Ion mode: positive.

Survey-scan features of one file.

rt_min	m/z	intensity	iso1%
0.10	158.968	5.8e1	18
0.19	158.966	5.5e1	-
0.70	638.889	2.3e2	-
0.70	224.995	1.6e2	-
0.70	384.931	1.5e2	-
0.70	413.884	1.4e2	-
0.70	184.963	1.3e2	-
0.70	383.935	1.0e2	-
0.70	299.908	8.4e1	-
0.70	524.906	8.1e1	-
0.70	411.927	7.0e1	-
0.70	296.951	6.4e1	-
0.71	110.002	8.0e2	-
0.71	223.990	4.4e2	-
0.71	182.965	3.6e2	-
0.71	111.011	3.1e2	-
0.71	640.889	2.9e2	-
0.71	200.977	2.5e2	-
0.71	129.039	2.4e2	-
0.71	639.889	2.2e2	-
0.71	382.932	2.0e2	-
0.71	128.022	1.8e2	-
0.71	254.949	1.7e2	-
0.71	268.953	1.5e2	-
0.71	183.967	1.3e2	-
0.71	669.842	1.1e2	-
0.71	670.844	1.0e2	-
0.71	410.928	8.9e1	-
0.71	672.843	8.5e1	-
0.71	202.976	7.8e1	-
0.71	127.028	7.2e1	-
0.71	244.021	6.9e1	-
0.71	130.044	6.4e1	-
0.71	498.904	5.4e1	-
0.72	112.007	2.9e2	-
0.72	140.965	1.9e2	-
0.72	225.990	1.7e2	-
0.72	213.921	1.5e2	-
0.72	114.990	1.1e2	-
0.72	151.039	1.1e2	-
0.72	170.070	1.0e2	-
0.72	201.980	8.9e1	-
0.72	414.888	8.0e1	-
0.72	255.946	6.1e1	-
0.72	112.969	5.7e1	-
0.72	214.920	5.7e1	-
0.72	131.039	5.7e1	-
0.72	100.027	5.5e1	-
0.74	141.965	8.5e1	-
0.75	320.872	5.4e2	-
0.77	510.789	2.8e2	-
0.77	426.828	2.0e2	-
0.77	678.705	1.4e2	-
0.77	594.747	1.4e2	-
0.77	512.785	1.3e2	-
0.77	862.615	1.0e2	-
0.77	830.654	8.8e1	-
0.78	274.878	6.4e2	-
0.78	526.763	5.3e2	-
0.78	528.763	2.6e2	-
0.78	358.841	1.9e2	-
0.78	444.799	1.8e2	-
0.78	276.879	1.6e2	-
0.78	610.724	1.6e2	-
0.78	762.673	1.2e2	-
0.78	428.829	6.2e1	-
0.79	542.735	6.8e2	-
0.79	458.776	5.9e2	-
0.79	442.801	4.1e2	-
0.79	544.737	3.4e2	-
0.79	190.916	2.4e2	-
0.79	291.857	1.2e2	-
0.79	702.642	1.1e2	-
0.79	448.761	1.1e2	-
0.79	946.572	9.8e1	-
0.79	696.684	9.0e1	-
0.79	684.665	8.3e1	-
0.79	546.735	8.1e1	-
0.79	954.536	6.7e1	-
0.79	1182.468	5.8e1	-
0.79	462.775	5.6e1	-
0.79	290.849	2.6e3	-
0.79	206.884	1.5e3	-
0.79	122.925	9.9e2	-
0.79	292.852	9.0e2	-
0.79	208.889	4.8e2	-
0.79	460.773	2.8e2	-
0.79	124.926	2.1e2	-
0.79	380.776	1.5e2	-
0.79	374.816	1.5e2	-
0.79	626.697	9.1e1	-
0.79	892.552	6.5e1	-
0.81	212.852	4.5e2	-
0.81	196.879	8.2e1	-
0.82	222.035	1.7e2	-
0.82	175.123	1.2e2	-
0.82	105.114	8.5e1	-
0.83	104.104	5.5e2	-
0.83	174.898	2.7e2	-
0.83	184.076	1.8e2	-
0.83	446.764	1.7e2	-
0.83	134.047	7.2e1	-
0.85	258.115	1.7e2	-
0.85	148.060	6.2e2	-
0.85	130.051	3.8e2	9
0.85	104.071	1.6e2	-
0.85	102.056	1.1e2	-
0.86	147.079	2.2e2	-
0.86	203.055	1.0e2	-
0.86	215.023	8.8e1	-
0.86	185.038	7.8e1	-
0.87	219.030	1.9e2	-
0.89	455.121	5.1e2	-
0.89	439.146	7.5e1	-
0.90	138.055	3.5e2	-
0.90	293.070	3.5e2	-
0.92	263.020	5.3e2	-
0.92	116.071	3.6e2	-
0.92	247.048	2.1e2	-
0.92	193.073	1.0e2	-
0.93	1065.316	1.5e2	35
0.93	1408.458	5.9e1	-
0.94	543.136	6.1e2	21
0.94	383.084	5.4e2	16
0.94	325.116	4.9e2	17
0.94	335.069	4.0e2	-
0.94	127.040	2.4e2	-
0.94	343.127	2.3e2	-
0.94	145.051	1.8e2	-
0.94	490.186	1.7e2	-
0.94	738.163	1.4e2	48
0.94	707.227	1.4e2	-
0.94	366.115	1.2e2	-
0.94	523.195	1.1e2	-
0.94	712.202	8.2e1	-
0.94	541.145	7.3e1	42
0.94	264.030	6.4e1	-
0.95	723.204	3.3e2	31
0.95	276.125	2.6e2	-
0.95	148.064	1.3e2	-
0.95	163.065	8.4e1	-
0.96	484.126	1.2e2	-
0.96	396.042	7.6e1	-
0.96	558.089	6.4e1	-
0.96	476.171	6.2e1	-
0.96	706.184	5.8e1	-
0.96	837.138	6.0e1	-
1.02	118.088	1.2e2	-
1.12	277.973	8.5e1	-
1.21	141.962	5.2e1	-
1.29	118.088	1.6e2	7
1.29	484.123	7.7e1	-
1.30	348.073	6.9e2	-
1.30	146.095	7.1e1	-
1.31	161.096	6.3e1	-
1.34	141.964	5.8e1	-
1.41	150.060	1.4e2	-
1.41	133.035	7.4e1	-
1.47	169.016	3.4e2	7
1.47	242.995	1.8e2	-
1.47	113.025	1.0e2	-
1.47	449.982	9.7e1	-
1.47	222.067	9.5e1	14
1.47	125.025	8.5e1	-
1.47	143.037	8.1e1	-
1.47	227.021	7.9e1	-
1.47	450.990	6.9e1	-
1.47	141.020	6.4e1	-
1.47	405.997	5.7e1	-
1.48	437.982	2.7e2	-
1.48	322.093	8.6e1	-
1.49	393.988	3.5e2	15
1.49	438.987	3.2e2	-
1.49	129.019	3.1e2	6
1.49	337.092	1.8e2	30
1.49	440.988	1.1e2	-
1.49	157.017	8.8e1	-
1.49	215.019	7.3e1	-
1.50	139.005	2.5e2	10
1.50	111.009	8.1e1	-
1.50	230.994	5.6e1	19
1.62	322.088	7.6e1	-
1.64	165.057	2.6e2	15
1.65	123.045	2.5e2	11
1.67	322.093	8.3e1	-
1.75	141.963	7.8e1	-
1.81	330.067	7.8e1	-
1.84	113.036	6.7e1	-
1.87	182.081	5.8e2	-
1.87	165.055	3.8e2	-
1.87	613.167	2.3e2	-
1.87	136.077	2.1e2	-
1.87	123.046	8.2e1	-
1.87	183.088	7.6e1	-
1.88	307.084	2.9e2	33
1.88	346.062	1.9e2	-
1.88	147.048	6.9e1	-
1.88	289.974	6.4e1	-
1.89	101.025	1.4e2	-
1.89	152.059	6.5e1	-
1.95	132.102	4.1e2	-
1.95	348.076	2.2e2	12
1.98	269.113	2.8e2	-
1.98	136.063	2.4e2	-
2.01	141.961	7.1e1	-
2.04	132.099	5.5e2	-
2.05	152.059	9.2e1	-
2.11	141.963	7.5e1	12
2.12	334.167	7.9e1	-
2.16	229.161	6.7e1	-
2.27	160.079	6.2e1	-
2.41	158.966	5.8e1	-
2.46	247.132	5.3e1	-
2.52	158.968	5.8e1	-
2.55	167.093	1.6e2	14
2.55	121.086	1.2e2	-
2.62	141.963	7.4e1	-
2.71	220.122	3.5e2	-
2.73	219.136	1.3e2	-
2.74	158.966	5.2e1	-
2.78	219.052	1.4e2	-
2.85	219.054	1.4e2	-
2.85	203.144	6.9e1	-
2.87	113.967	6.2e1	-
2.92	141.961	6.5e1	-
2.93	474.177	2.5e2	-
3.14	448.200	2.9e2	27
3.16	158.964	6.4e1	-
3.19	188.069	5.6e2	-
3.20	189.077	9.9e1	-
3.34	231.174	1.3e2	-
3.35	231.171	1.0e2	-
3.44	158.967	6.2e1	-
3.47	113.966	5.9e1	-
3.59	613.141	7.2e1	-
3.59	693.087	5.6e1	-
3.60	581.149	3.2e3	34
3.63	438.200	9.8e1	28
3.64	177.057	6.2e1	-
3.76	408.182	1.1e2	-
3.77	265.159	5.2e1	-
3.79	1162.315	1.3e2	37
3.79	608.109	9.6e1	-
3.79	607.608	7.5e1	-
3.80	582.158	3.2e3	31
3.80	1161.297	2.7e2	-
3.80	580.148	1.9e2	-
3.80	613.147	1.8e2	37
3.80	1742.448	1.1e2	-
3.80	1215.221	9.5e1	39
3.80	603.132	5.3e1	-
3.81	579.142	1.4e2	-
3.81	563.140	1.3e2	30
3.85	408.185	1.2e2	-
3.85	406.168	8.0e1	-
3.86	581.149	3.7e3	-
3.86	245.190	9.5e1	-
3.86	579.134	5.8e1	-
3.87	422.165	5.1e1	-
3.88	565.155	3.3e3	33
3.88	547.147	7.9e1	-
3.92	611.159	5.0e3	34
3.92	664.079	1.3e2	-
3.92	665.085	1.1e2	28
3.94	515.146	8.4e1	-
3.94	610.161	7.4e1	-
3.97	727.224	8.8e1	-
3.99	581.151	8.0e1	-
4.01	158.967	5.2e1	-
4.05	245.192	1.0e2	-
4.05	1184.234	6.6e1	-
4.05	664.084	5.5e1	-
4.06	566.161	3.7e3	31
4.06	1129.311	2.3e2	45
4.06	1693.467	1.5e2	-
4.06	548.150	8.2e1	-
4.06	618.074	6.8e1	-
4.07	956.142	8.4e1	93
4.07	569.192	8.0e1	-
4.08	340.076	5.7e2	-
4.08	341.086	1.4e2	-
4.10	611.169	1.0e2	-
4.12	449.109	1.3e3	29
4.15	618.073	6.3e1	-
4.16	565.153	4.0e3	35
4.16	547.148	1.2e2	-
4.21	595.169	1.2e3	-
4.25	235.175	9.9e2	-
4.25	236.184	2.8e2	-
4.26	158.964	7.1e1	-
4.28	649.088	1.1e2	-
4.29	433.119	1.5e2	19
4.29	648.086	1.3e2	-
4.30	595.166	3.9e3	44
4.34	480.229	2.5e2	33
4.38	179.074	7.8e1	-
4.38	197.086	5.2e1	-
4.39	757.204	4.5e3	36
4.39	810.114	6.0e1	-
4.40	565.169	1.0e2	25
4.41	787.213	3.1e3	38
4.41	482.240	3.5e2	-
4.42	678.098	1.1e2	-
4.42	463.129	7.4e1	-
4.43	625.177	4.0e3	44
4.43	679.088	5.6e1	-
4.46	480.225	2.5e2	23
4.49	482.240	2.0e2	-
4.52	683.151	4.3e2	-
4.52	595.173	1.2e2	-
4.56	433.118	2.3e2	-
4.56	141.962	7.6e1	-
4.58	757.204	8.7e1	-
4.63	339.075	2.3e2	21
4.65	503.197	3.5e2	29
4.65	341.141	1.1e2	-
4.65	520.200	8.1e1	-
4.65	358.149	5.4e1	-
4.66	757.202	2.5e2	38
4.66	593.153	8.5e1	-
4.66	538.234	7.1e1	-
4.67	787.214	5.6e1	-
4.68	147.049	7.8e1	-
4.72	463.128	2.0e2	-
4.72	158.965	7.6e1	-
4.73	449.110	1.6e2	33
4.74	339.080	9.9e1	-
4.77	321.064	9.5e1	26
4.85	801.230	4.5e3	40
4.85	804.225	1.5e2	-
4.85	177.058	5.8e1	-
4.86	741.206	2.9e3	40
4.86	331.085	4.2e2	-
4.87	771.215	6.6e3	36
4.87	493.136	4.9e2	-
4.87	824.145	6.9e1	-
4.90	385.129	7.0e1	-
4.90	655.194	3.9e2	24
4.90	385.136	7.3e1	-
4.90	509.139	5.4e1	-
4.91	347.080	9.4e1	-
4.93	158.965	7.1e1	-
4.96	182.193	8.6e1	-
4.98	347.082	6.4e1	-
4.99	671.197	6.5e1	42
5.03	639.196	9.3e2	31
5.07	141.962	8.7e1	-
5.09	577.160	3.9e2	27
5.11	113.966	6.3e1	-
5.12	625.184	1.8e2	30
5.12	741.209	3.0e2	-
5.17	771.217	2.9e2	47
5.23	353.092	2.5e2	19
5.25	860.197	8.3e1	-
5.29	493.129	3.5e3	35
5.29	985.266	6.0e2	43
5.29	588.082	7.6e1	34
5.29	331.087	7.1e1	-
5.29	1039.180	7.0e1	51
5.29	496.146	5.7e1	-
5.30	492.126	7.1e1	-
5.32	463.126	1.8e2	-
5.32	214.184	9.8e1	-
5.47	659.205	7.0e1	-
5.51	831.236	1.7e2	41
5.51	493.137	3.7e2	-
5.51	494.148	1.0e2	-
5.52	745.209	7.5e1	-
5.54	689.213	3.1e2	-
5.63	659.204	1.1e2	53
5.64	719.231	5.3e1	-
5.65	719.221	5.6e1	-
5.67	801.233	1.8e2	45
5.68	567.179	5.5e1	-
5.72	689.215	3.4e2	-
5.78	411.046	2.2e2	23
5.79	579.140	7.2e1	-
6.05	699.202	6.5e1	-
6.09	659.195	6.0e1	-
6.13	689.211	9.0e1	33
6.56	158.965	1.0e2	-
6.86	141.962	9.7e1	-
6.87	158.965	1.0e2	-
6.87	158.965	9.9e1	-
6.94	141.962	1.0e2	-
7.09	331.087	3.1e2	18
7.14	527.161	1.4e2	30
7.14	294.222	5.2e1	-
7.18	364.141	1.6e2	-
7.18	351.219	1.1e2	-
7.18	276.212	7.4e1	-
7.19	275.205	3.5e2	24
7.19	293.216	2.3e2	-
7.19	710.374	1.3e2	-
7.19	351.224	1.2e2	24
7.19	195.142	1.2e2	-
7.29	113.967	8.4e1	-
7.33	527.162	6.9e1	-
7.38	130.970	5.9e1	-
7.54	353.240	6.4e1	-
